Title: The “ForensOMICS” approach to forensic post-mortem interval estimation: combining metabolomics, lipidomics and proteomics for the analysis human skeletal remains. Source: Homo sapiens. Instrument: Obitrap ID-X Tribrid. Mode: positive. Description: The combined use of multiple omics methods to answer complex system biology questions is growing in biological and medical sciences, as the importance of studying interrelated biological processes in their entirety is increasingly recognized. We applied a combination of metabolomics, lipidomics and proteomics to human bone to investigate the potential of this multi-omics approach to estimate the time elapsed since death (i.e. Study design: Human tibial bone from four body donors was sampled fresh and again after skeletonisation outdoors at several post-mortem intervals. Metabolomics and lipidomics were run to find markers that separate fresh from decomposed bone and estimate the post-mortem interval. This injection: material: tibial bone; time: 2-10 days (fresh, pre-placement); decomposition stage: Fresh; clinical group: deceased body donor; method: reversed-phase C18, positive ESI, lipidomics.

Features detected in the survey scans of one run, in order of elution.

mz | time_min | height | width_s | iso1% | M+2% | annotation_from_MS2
932.7909 | 10.06 | 3.4e7 | 12 | 53 | - |
958.8079 | 10.06 | 2.2e7 | 10 | 63 | - |
662.6461 | 10.06 | 1.9e6 | 4 | 45 | - |
935.7316 | 10.08 | 3.5e6 | 10 | 63 | - |
992.8494 | 10.08 | 3.5e6 | 14 | 66 | - |
954.7767 | 10.08 | 3.0e6 | 25 | 65 | - |
864.7616 | 10.08 | 2.7e6 | 14 | - | - |
1020.8811 | 10.08 | 2.5e6 | 15 | 70 | 20 |
937.7465 | 10.08 | 2.4e6 | 11 | - | - |
836.7343 | 10.08 | 2.1e6 | 11 | 50 | - |
650.6458 | 10.09 | 2.7e6 | 5 | 45 | 11 | C42H84NO3+
890.7783 | 10.10 | 1.0e7 | 13 | 48 | 14 |
862.7503 | 10.10 | 9.1e6 | 12 | 55 | - |
853.7295 | 10.15 | 3.6e6 | 12 | 62 | - |
888.7664 | 10.17 | 2.2e7 | 12 | 59 | - |
916.7960 | 10.18 | 1.9e7 | 14 | 58 | - |
893.7215 | 10.18 | 2.5e6 | 14 | 73 | - |
919.7368 | 10.18 | 2.3e6 | 14 | 74 | - |
942.8132 | 10.19 | 1.5e7 | 12 | 63 | - |
636.6307 | 10.21 | 1.2e7 | 4 | 47 | 11 | Cer 41:1;O2, C41H81NO3 [M+H]+
618.6200 | 10.21 | 3.8e6 | 4 | 47 | - | C41H80NO2+
914.7820 | 10.25 | 2.4e7 | 15 | 64 | - | C57H100O7 [M+NH4]+
938.7816 | 10.30 | 3.1e6 | 27 | 71 | - |
982.8095 | 10.30 | 2.7e6 | 35 | 62 | - |
860.7353 | 10.30 | 2.4e6 | 15 | - | - |
940.7973 | 10.36 | 8.3e6 | 13 | 74 | - |
886.7512 | 10.36 | 7.2e6 | 11 | 53 | - | C55H100NO7+
912.7669 | 10.36 | 6.3e6 | 12 | 69 | - |
880.7610 | 10.37 | 7.2e6 | 10 | - | - |
909.7915 | 10.37 | 4.1e6 | 11 | 27 | 6 |
911.7325 | 10.41 | 4.6e6 | 9 | 31 | - |
906.7770 | 10.44 | 5.1e7 | 10 | 65 | 25 | C55H104NO8+
960.8237 | 10.44 | 2.3e7 | 10 | 67 | - |
932.7924 | 10.45 | 5.6e7 | 8 | 64 | - |
937.7478 | 10.45 | 5.0e6 | 10 | 38 | 13 |
744.6550 | 10.47 | 6.2e6 | 5 | 43 | 13 |
963.8367 | 10.47 | 1.9e6 | 8 | - | - |
650.6460 | 10.49 | 6.7e7 | 4 | 46 | 11 | Cer 42:1;O2, C42H83NO3 [M+H]+
632.6354 | 10.49 | 1.9e7 | 4 | 44 | - | C42H82NO2+
699.5971 | 10.49 | 1.6e7 | 5 | 48 | 11 |
634.6501 | 10.49 | 1.1e7 | 4 | 51 | 12 | C42H85NO3 [M+H-H2O]+
956.7923 | 10.49 | 5.4e6 | 12 | 70 | - |
672.6281 | 10.49 | 3.4e6 | 4 | 37 | 12 |
984.8225 | 10.49 | 2.5e6 | 29 | 70 | - |
855.7447 | 10.50 | 6.7e6 | 9 | 59 | 20 | C55H98O6 [M+H]+
864.7653 | 10.50 | 5.8e6 | 11 | - | - |
962.8318 | 10.50 | 5.8e6 | 11 | - | - |
682.6147 | 10.51 | 2.2e6 | 5 | - | - |
710.6457 | 10.53 | 1.6e7 | 6 | 56 | 14 |
367.3376 | 10.53 | 1.5e7 | 6 | 31 | - |
369.3532 | 10.53 | 1.2e7 | 6 | 30 | 5 | C27H45+
647.5776 | 10.53 | 6.5e6 | 6 | 49 | 14 |
664.6042 | 10.53 | 3.3e6 | 6 | 51 | 15 | CE 18:3, C45H74O2 [M+NH4]+
736.6469 | 10.54 | 2.9e6 | 7 | 55 | - |
687.5702 | 10.54 | 2.6e6 | 6 | 57 | 13 |
865.7691 | 10.56 | 3.8e6 | 10 | - | - |
916.7971 | 10.58 | 4.1e7 | 13 | 64 | - | C57H106NO7+
890.7816 | 10.58 | 3.6e7 | 11 | 62 | 27 |
881.7622 | 10.58 | 6.7e6 | 17 | 53 | 20 | C57H100O6 [M+H]+
895.7368 | 10.58 | 3.1e6 | 13 | 76 | - |
762.6620 | 10.58 | 2.1e6 | 8 | 54 | - | TG 44:3, C47H84O6 [M+NH4]+
944.8281 | 10.59 | 2.2e7 | 12 | 64 | - |
921.7520 | 10.59 | 3.7e6 | 12 | 67 | - |
966.8129 | 10.59 | 2.6e6 | 37 | 69 | - |
862.7502 | 10.60 | 2.9e6 | 14 | 60 | - |
708.6304 | 10.64 | 9.5e6 | 7 | 51 | - |
663.5725 | 10.65 | 9.5e6 | 5 | 46 | 11 |
937.8253 | 10.72 | 2.8e6 | 14 | - | - |
897.7533 | 10.72 | 2.3e6 | 23 | - | - |
888.7662 | 10.73 | 1.0e7 | 13 | 61 | - | C55H98O7 [M+NH4]+
908.7922 | 10.73 | 5.8e6 | 14 | 63 | 27 | C55H106NO8+
942.8125 | 10.78 | 1.6e7 | 13 | 65 | - |
914.7817 | 10.78 | 1.4e7 | 13 | 62 | - | C57H104NO7+
919.7367 | 10.81 | 1.9e6 | 12 | 70 | - |
968.8276 | 10.82 | 4.6e6 | 23 | 70 | - |
970.8421 | 10.85 | 2.8e6 | 29 | - | - |
935.8114 | 10.86 | 7.7e6 | 14 | 68 | - |
963.8428 | 10.86 | 6.2e6 | 10 | - | - |
962.8391 | 10.89 | 9.3e6 | 10 | - | - |
964.8467 | 10.89 | 2.1e6 | 8 | - | - |
934.8081 | 10.90 | 1.2e7 | 12 | - | - | C57H104O8 [M+NH4]+
946.8436 | 10.90 | 1.1e7 | 15 | - | - |
920.8252 | 10.90 | 8.7e6 | 17 | 52 | 13 |
923.7684 | 10.90 | 2.3e6 | 15 | 51 | - |
948.8515 | 10.90 | 2.3e6 | 14 | - | - |
939.7642 | 10.90 | 2.1e6 | 11 | 24 | - |
947.8479 | 10.93 | 7.0e6 | 14 | - | - |
712.6473 | 10.96 | 2.4e6 | 6 | 48 | 13 |
740.6749 | 10.96 | 2.3e6 | 6 | 45 | 15 |
738.6626 | 10.99 | 8.2e6 | 7 | 53 | - |
766.6918 | 10.99 | 6.8e6 | 6 | 49 | 14 |
678.6774 | 10.99 | 2.1e6 | 5 | 47 | 16 | Cer 44:1;O2, C44H87NO3 [M+H]+
764.6779 | 11.02 | 1.4e7 | 6 | 52 | - |
918.8126 | 11.03 | 2.0e7 | 17 | 59 | - |
790.6935 | 11.03 | 1.4e7 | 7 | 55 | - | TG 46:3, C49H88O6 [M+NH4]+
892.7958 | 11.03 | 1.1e7 | 7 | 52 | - |
792.7076 | 11.03 | 9.8e6 | 6 | 48 | 14 |
818.7232 | 11.03 | 8.1e6 | 9 | 55 | 18 |
864.7663 | 11.03 | 6.1e6 | 6 | 62 | - |
800.6778 | 11.03 | 2.8e6 | 4 | 61 | 27 | C50H90NO6+
828.7085 | 11.03 | 2.4e6 | 5 | 53 | 18 |
890.7822 | 11.06 | 1.1e7 | 10 | 67 | - | C55H100O7 [M+NH4]+
816.7092 | 11.11 | 1.2e7 | 7 | 57 | - |
845.7430 | 11.11 | 4.0e6 | 7 | 32 | - |
916.7979 | 11.12 | 9.9e6 | 11 | 63 | - |
844.7392 | 11.13 | 6.8e6 | 8 | - | - |
945.8324 | 11.13 | 5.8e6 | 15 | - | - |
842.7246 | 11.19 | 6.8e6 | 8 | 63 | - | TG 50:5, C53H92O6 [M+NH4]+
870.7546 | 11.19 | 4.2e6 | 9 | 58 | 19 |
710.6464 | 11.27 | 2.7e6 | 5 | 54 | 15 |
922.7791 | 11.34 | 3.6e6 | 14 | 61 | - |
950.8019 | 11.35 | 2.6e6 | 6 | 58 | 19 |
868.7399 | 11.37 | 4.7e6 | 11 | 60 | - |
896.7678 | 11.37 | 3.7e6 | 16 | 63 | 27 | TG 54:6, C57H98O6 [M+NH4]+
843.7274 | 11.37 | 2.4e6 | 6 | - | - |
948.7887 | 11.37 | 2.4e6 | 7 | 67 | - |
871.7576 | 11.37 | 2.3e6 | 5 | - | - |
802.7660 | 11.37 | 1.9e6 | 4 | 50 | 12 |
894.7556 | 11.44 | 5.5e6 | 6 | 69 | - | TG 54:7, C57H96O6 [M+NH4]+
880.7191 | 11.44 | 2.1e6 | 5 | 68 | 16 |
771.6487 | 11.44 | 2.1e6 | 5 | 54 | 20 |
766.6936 | 11.46 | 2.9e7 | 4 | 54 | 24 | TG 44:1, C47H88O6 [M+NH4]+
740.6781 | 11.46 | 6.9e6 | 4 | 50 | 14 |
792.7090 | 11.47 | 4.5e7 | 7 | 56 | - |
821.7418 | 11.47 | 1.2e7 | 8 | 29 | 6 |
892.7975 | 11.47 | 1.2e7 | 7 | 62 | 25 |
920.8265 | 11.47 | 9.7e6 | 7 | 56 | 19 |
946.8444 | 11.47 | 7.2e6 | 8 | 68 | 24 |
797.6643 | 11.47 | 3.4e6 | 7 | 53 | 17 |
918.8131 | 11.51 | 1.2e7 | 7 | 63 | - | C57H104O7 [M+NH4]+
818.7247 | 11.52 | 8.4e7 | 6 | 56 | 28 |
847.7576 | 11.52 | 1.8e7 | 8 | 30 | 7 |
823.6799 | 11.52 | 4.4e6 | 7 | 60 | 18 |
844.7401 | 11.55 | 8.9e7 | 7 | 59 | - | TG 50:4, C53H94O6 [M+NH4]+
849.6951 | 11.58 | 4.0e6 | 7 | 63 | - |
870.7558 | 11.59 | 8.0e7 | 7 | 62 | - |
872.7690 | 11.59 | 4.5e7 | 7 | 50 | 15 |
898.7851 | 11.59 | 3.0e7 | 8 | 63 | 20 |
804.7817 | 11.59 | 1.9e6 | 4 | 61 | 15 |
875.7110 | 11.60 | 4.0e6 | 9 | 62 | 18 | C55H96NaO6+
896.7715 | 11.66 | 4.4e7 | 6 | 63 | - | TG 54:6, C57H98O6 [M+NH4]+
925.8047 | 11.66 | 1.1e7 | 8 | 35 | 11 |
901.7265 | 11.66 | 2.8e6 | 8 | 61 | 23 |
920.7714 | 11.68 | 4.1e6 | 7 | 63 | - |
780.7092 | 11.70 | 2.9e6 | 8 | - | - | TG 45:1, C48H90O6 [M+NH4]+
946.7874 | 11.70 | 2.2e6 | 8 | - | - |
806.7247 | 11.73 | 8.8e6 | 6 | 54 | 27 | TG 47:2, C50H92O6 [M+NH4]+
832.7404 | 11.74 | 1.2e7 | 5 | 60 | - | TG 49:3, C52H94O6 [M+NH4]+
860.7695 | 11.75 | 7.3e6 | 6 | 59 | 18 |
858.7558 | 11.79 | 9.6e6 | 8 | 66 | - | TG 51:4, C54H96O6 [M+NH4]+
886.7861 | 11.79 | 5.5e6 | 8 | 61 | - |
871.7592 | 11.84 | 1.2e7 | 5 | - | - |
884.7716 | 11.84 | 5.4e6 | 6 | 56 | - |
912.8024 | 11.84 | 2.6e6 | 6 | 61 | 26 |
948.8030 | 11.86 | 5.1e6 | 5 | 76 | - |
896.7717 | 11.87 | 2.8e7 | 7 | 63 | - |
924.7999 | 11.87 | 1.6e7 | 7 | - | - |
950.8174 | 11.87 | 1.0e7 | 5 | 62 | 26 |
976.8339 | 11.87 | 2.1e6 | 5 | 66 | - |
927.7425 | 11.87 | 1.9e6 | 5 | 74 | 22 | C59H100O6 [M+Na]+
922.7872 | 11.87 | 2.4e7 | 6 | 67 | - | TG 56:7, C59H100O6 [M+NH4]+
794.7247 | 11.93 | 8.7e7 | 5 | 54 | 18 |
825.6955 | 11.93 | 5.0e6 | 7 | 54 | 15 | C51H94O6 [M+Na]+
799.6801 | 11.93 | 2.0e6 | 5 | 63 | 15 |
768.7092 | 11.94 | 1.0e7 | 5 | 55 | 16 |
820.7403 | 11.95 | 2.0e8 | 6 | 58 | 23 | TG 48:2, C51H94O6 [M+NH4]+
849.7706 | 11.95 | 2.8e7 | 8 | 32 | - |
846.7555 | 11.98 | 3.5e8 | 7 | 59 | 23 | TG 50:3, C53H96O6 [M+NH4]+
875.7866 | 11.98 | 3.5e7 | 9 | 29 | 7 |
851.7104 | 11.99 | 6.0e6 | 7 | 61 | 24 | C53H96O6 [M+Na]+
870.7549 | 12.01 | 2.6e6 | 3 | - | - |
872.7711 | 12.03 | 4.6e8 | 7 | 62 | 25 |
901.8034 | 12.03 | 4.2e7 | 8 | - | - |
903.8120 | 12.03 | 3.1e6 | 7 | 21 | - |
394.3541 | 12.03 | 1.9e6 | 5 | - | - |
898.7867 | 12.06 | 2.7e8 | 6 | 63 | - | TG 54:5, C57H100O6 [M+NH4]+
902.8078 | 12.06 | 1.2e7 | 9 | - | - |
877.7263 | 12.06 | 7.4e6 | 10 | 59 | 19 |
926.8174 | 12.10 | 3.8e7 | 8 | 66 | 22 |
922.7866 | 12.10 | 1.1e7 | 4 | 67 | - |
903.7418 | 12.10 | 5.5e6 | 8 | 66 | 20 | C57H100O6 [M+Na]+
948.8027 | 12.10 | 4.1e6 | 5 | 80 | - |
794.7245 | 12.13 | 4.9e6 | 2 | 45 | - |
896.7713 | 12.13 | 3.3e6 | 4 | - | - | TG 54:6, C57H98O6 [M+NH4]+
834.7563 | 12.17 | 4.0e7 | 6 | 58 | 28 | TG 49:2, C52H96O6 [M+NH4]+
808.7406 | 12.17 | 1.6e7 | 4 | 54 | 19 |
863.7887 | 12.17 | 8.8e6 | 7 | 31 | 8 |
839.7112 | 12.17 | 2.3e6 | 6 | 69 | - | C52H96O6 [M+Na]+
782.7251 | 12.17 | 2.1e6 | 4 | - | - | TG 45:0, C48H92O6 [M+NH4]+
862.7830 | 12.19 | 1.8e7 | 7 | - | - |
846.7552 | 12.20 | 3.1e7 | 2 | 61 | - | TG 50:3, C53H96O6 [M+NH4]+
820.7399 | 12.20 | 1.3e7 | 2 | 60 | 21 | TG 48:2, C51H94O6 [M+NH4]+
794.7243 | 12.20 | 3.4e6 | 2 | 52 | 29 |
860.7716 | 12.23 | 5.3e7 | 7 | 60 | - | TG 51:3, C54H98O6 [M+NH4]+
886.7871 | 12.23 | 2.6e7 | 7 | 64 | - | TG 53:4, C56H100O6 [M+NH4]+
888.8009 | 12.23 | 2.1e7 | 6 | 55 | 17 |
915.8217 | 12.23 | 5.8e6 | 7 | - | - |
865.7269 | 12.23 | 3.8e6 | 6 | 59 | 18 | C54H98O6 [M+Na]+
891.7423 | 12.23 | 2.0e6 | 6 | 52 | 19 |
950.8187 | 12.26 | 9.6e6 | 7 | - | - | TG 58:7, C61H104O6 [M+NH4]+
